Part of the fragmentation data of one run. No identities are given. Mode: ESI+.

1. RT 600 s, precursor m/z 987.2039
strong (>30%): 987.210 87.043 175.139 965.657 966.158 984.212
medium (5-30%): 984.694 853.589 117.091 983.693 737.501 417.245 969.666 967.148 233.175 621.422 966.657 563.384 796.550 985.202 591.374 795.537 292.232 738.498 255.159 679.460 505.324 587.555 81.028 692.414

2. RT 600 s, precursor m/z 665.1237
strong (>30%): 117.091 87.044 663.456 661.461 175.132 99.079 244.164 247.832 438.287 215.143 447.295 660.462 157.123 206.142 663.496 665.119 267.177 325.213 186.124 467.311 313.198
medium (5-30%): 429.281 233.179 302.210

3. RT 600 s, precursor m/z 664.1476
strong (>30%): 117.090 409.261 81.031 175.132 505.336 200.121 87.044 447.290 186.125 325.216 438.276 467.310 286.865 525.859 525.352 247.829 389.249 661.485 267.176 316.197 563.374 305.879 467.813 273.186
medium (5-30%): 621.395

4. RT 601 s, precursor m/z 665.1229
strong (>30%): 87.044 117.090 389.254 665.123 267.175 663.464 186.128 215.144 247.828 81.030 200.124 305.866 621.422 175.130 438.291 325.218 447.291 101.096 99.079 380.245 505.332
medium (5-30%): 311.293

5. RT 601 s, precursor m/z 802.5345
strong (>30%): 802.539 800.887
medium (5-30%): 87.044 800.553 267.113 255.154 799.594 417.237 754.753 799.536 569.369 800.478 713.473 401.257 466.288 799.643 800.635 754.151 467.346 409.243 161.127 465.220 744.851 772.022 798.253 371.236 742.498 780.317 294.208 800.004 532.022 716.524 736.898

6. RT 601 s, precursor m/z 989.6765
strong (>30%): 989.679
medium (5-30%): 987.197 986.683 986.183 987.703
weak (<5%): 965.649 966.162 87.044 679.465 175.132 117.093 966.657 978.675 737.492 621.425 505.337 389.247 563.372 988.054 203.131 591.376 986.557 988.132 960.157 987.378 985.728 984.671 273.186 985.209 986.791 273.167 429.282 937.973 987.606 987.872 854.578

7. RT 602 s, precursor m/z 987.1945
strong (>30%): 987.197 87.043 966.153 965.652 966.664
medium (5-30%): 853.585 737.494 679.457 854.587 117.090 795.535 203.130 967.156 985.668 984.241 984.742 99.078 707.468 985.230 313.196 175.132 81.032 911.624 200.128 255.161 157.126 229.148 233.176 765.513 563.372 912.624

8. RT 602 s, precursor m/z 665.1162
strong (>30%): 87.044 665.126 247.831 81.030 175.131 621.422 305.871 447.294 117.092 244.166 661.450 663.460 99.080 286.854 563.375 233.174 325.223 186.124 380.246 215.148 505.334 467.318 258.161 389.250 662.449

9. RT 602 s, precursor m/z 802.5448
strong (>30%): 802.538 87.043 799.565
medium (5-30%): 800.885 800.544 337.105 759.528 229.146 800.021 799.512 203.129 800.609 801.027 200.117 394.243 445.290 547.366 684.947 320.240 787.194 799.234 655.426 719.191 726.660

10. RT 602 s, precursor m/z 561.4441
strong (>30%): 559.383 559.519
medium (5-30%): 561.443 249.146 310.309 337.099 158.963 559.317 282.270 226.950 543.593 249.042
weak (<5%): 559.788 176.118 225.080 516.326 242.154 253.107 396.996 488.114 287.124 476.942 518.855 558.502 221.142 383.286 520.881

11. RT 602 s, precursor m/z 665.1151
strong (>30%): 87.044 505.341 81.031 409.267 117.089 305.874 186.126 438.282 389.249 247.827 233.175 99.083 175.130 621.421 267.171 447.301 663.465 331.228
medium (5-30%): 325.214 563.367 665.115 351.218 363.915 273.184 467.315

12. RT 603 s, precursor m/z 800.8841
strong (>30%): 800.887 87.044 799.226
medium (5-30%): 699.611 797.591 200.122 787.198 157.119 337.100 233.078 797.657 513.311 197.114 423.738 485.282 409.246 244.169 339.110 735.521 344.914 782.839 173.158 515.284 655.388 767.018

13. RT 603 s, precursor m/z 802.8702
strong (>30%): 802.872 800.889 800.565 87.043
medium (5-30%): 801.221 334.895 783.888 475.293 799.606 781.541 255.158 677.427 743.005 101.066 647.442 337.096 233.173 322.229 351.248 622.435 777.544 258.151 603.842 800.237 800.481

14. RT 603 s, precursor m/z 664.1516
strong (>30%): 87.044 117.092 661.462 247.829 409.268 305.868 621.424 313.203 81.031 99.081 267.178 505.340 233.172 186.122 215.141 438.288 244.167 380.747 157.123 380.251 389.257 306.210 545.360 115.075 248.161 447.303 287.190 496.329
medium (5-30%): 525.844 641.447 228.817 304.227

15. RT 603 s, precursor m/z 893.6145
strong (>30%): 893.618
medium (5-30%): 891.593 337.104 891.644 891.130 525.352 496.324 889.579 273.201 164.906 157.121 858.556 365.134 191.902 890.633 884.827 460.983 691.505 99.079 286.856 536.729 641.431 744.499 215.159 476.311 502.299
weak (<5%): 728.025 854.808 889.668 802.546 230.144 758.804

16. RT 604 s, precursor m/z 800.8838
strong (>30%): 800.890 797.590 87.044 797.534 798.537 412.276 355.285 798.889 632.448 115.073
medium (5-30%): 203.130 475.289 798.596 319.217 797.057 797.299 291.222 517.326 767.367 472.854 606.899 453.294 337.107 117.089 675.453 783.222

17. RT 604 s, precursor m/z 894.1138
strong (>30%): 894.121
medium (5-30%): 891.140 87.044 157.121 891.659 101.074 81.032 613.420 892.131 366.147 142.941 815.268 668.786 166.135 568.986 844.581 496.844 554.129 452.786 356.072 802.913 864.334 201.132 187.147 467.308 890.793 890.927 175.130 295.856 891.581

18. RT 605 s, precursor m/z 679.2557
strong (>30%): 365.136 337.105
medium (5-30%): 366.138 677.407 338.107 676.454 676.787
weak (<5%): 676.109 186.127 631.402 367.146 677.130

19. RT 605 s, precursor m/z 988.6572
strong (>30%): 988.662 986.685
medium (5-30%): 986.183 966.169 965.655 87.041
weak (<5%): 679.463 203.126 986.426 984.707 966.650 261.173 447.293 157.123 984.204 903.613 737.488 986.833 175.130 795.548 360.251 911.635 985.712 985.639 365.132 313.198 854.594 985.257 115.075 823.540 986.577 351.245 563.373 650.423 880.314

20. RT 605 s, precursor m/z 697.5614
strong (>30%): 697.557 695.226
medium (5-30%): 695.479 695.548 695.980 87.046 694.968 438.780 273.184 695.729 190.897 142.941 351.730 226.942 81.030 313.197 414.298 467.831 675.951 270.130 311.873 254.209 371.742 417.252 511.415 525.334 694.442 694.810 290.743 583.903 415.818 680.979 694.488 695.053 356.946 365.123

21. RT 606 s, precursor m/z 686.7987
strong (>30%): 686.796
medium (5-30%): 683.451 667.454 505.335 684.493 117.090 409.275 87.043 223.151 267.840 684.435 173.115 311.218 685.144 496.334 418.283 344.908 387.227 162.996 186.125 191.031 215.146 553.879

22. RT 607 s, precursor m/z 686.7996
strong (>30%): 686.800
medium (5-30%): 117.091 337.106 685.146 186.125 684.488 668.449 667.448 175.127 215.148 679.507 359.211 667.784 206.136 197.112 267.178 115.075 177.113 291.203 380.242 81.033 345.236 385.226 503.323

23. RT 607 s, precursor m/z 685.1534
strong (>30%): 683.452 685.151 367.133 385.234 365.134 681.474 186.121 157.097 215.144 682.537 117.091 682.812 394.769 401.259 403.241 683.515
medium (5-30%): 279.156 286.855 525.860 667.479 175.137

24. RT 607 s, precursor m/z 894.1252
strong (>30%): 894.121
medium (5-30%): 891.656 890.607 892.146 883.596 891.020 891.150 873.606 380.269 221.145 814.545 874.051 611.898 613.401 728.926 888.381 311.203 233.163 724.988 351.179 481.189 494.997 892.541 125.056 719.987 733.486 621.430

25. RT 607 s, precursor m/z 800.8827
strong (>30%): 800.880 200.128 799.234 87.042 639.500 261.167 365.138 392.918 316.206 359.182 684.462 798.601 787.543 513.367 798.902
medium (5-30%): 373.263 798.503 798.658 344.915 748.977 798.278 559.859

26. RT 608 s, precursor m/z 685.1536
strong (>30%): 685.149 683.449 366.136 554.381 487.330 233.175 157.121 175.131 337.104 302.210 338.111
medium (5-30%): 681.733 394.249 661.464 285.859 137.106 365.129 281.740 349.259 225.043 327.851 411.169 563.384

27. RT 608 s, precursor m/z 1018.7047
strong (>30%): 1018.703
medium (5-30%): 1016.740 1016.217 989.666 1015.702 175.133 1015.230 991.175 117.086 995.221 994.877 931.633 994.664 337.097 1015.901 341.201 728.010 851.536 789.468 870.833 1016.383 744.870 601.728 720.487 811.546 890.177 862.252 491.022 621.419 895.412 329.061 360.230 874.958 891.661 169.863 507.335

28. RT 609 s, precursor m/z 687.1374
strong (>30%): 687.140 685.437
medium (5-30%): 684.823 685.544 244.165 684.469 685.163 233.175 684.519 274.191 87.045 175.131
weak (<5%): 133.088 554.871 679.461 683.958 337.105 259.143 643.435 618.540 247.835 287.150

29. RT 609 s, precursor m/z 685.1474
strong (>30%): 117.092 186.122 366.137 215.148 685.144 337.098 302.207 363.910 667.442 680.468 99.080 679.804 244.167 681.972 683.525 81.032 247.833 621.420 371.235 679.458 401.228 683.445
medium (5-30%): 175.134

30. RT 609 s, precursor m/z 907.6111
strong (>30%): 907.614 905.631 905.132
medium (5-30%): 337.105 903.621 904.666 885.125 365.134 884.626 904.147 132.040 429.287 87.042 905.310 159.135 655.459 531.420 881.572 272.793 863.529 863.580 507.815 874.614 234.796 293.208 147.106 672.831 765.535 102.047 226.932 579.399 743.511 872.581 481.363 826.567

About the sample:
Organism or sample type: Homo sapiens
Acquired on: maXis
Study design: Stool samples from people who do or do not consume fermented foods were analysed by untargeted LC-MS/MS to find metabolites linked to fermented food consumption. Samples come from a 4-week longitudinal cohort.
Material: feces
Study: Danone fermentation study
Repository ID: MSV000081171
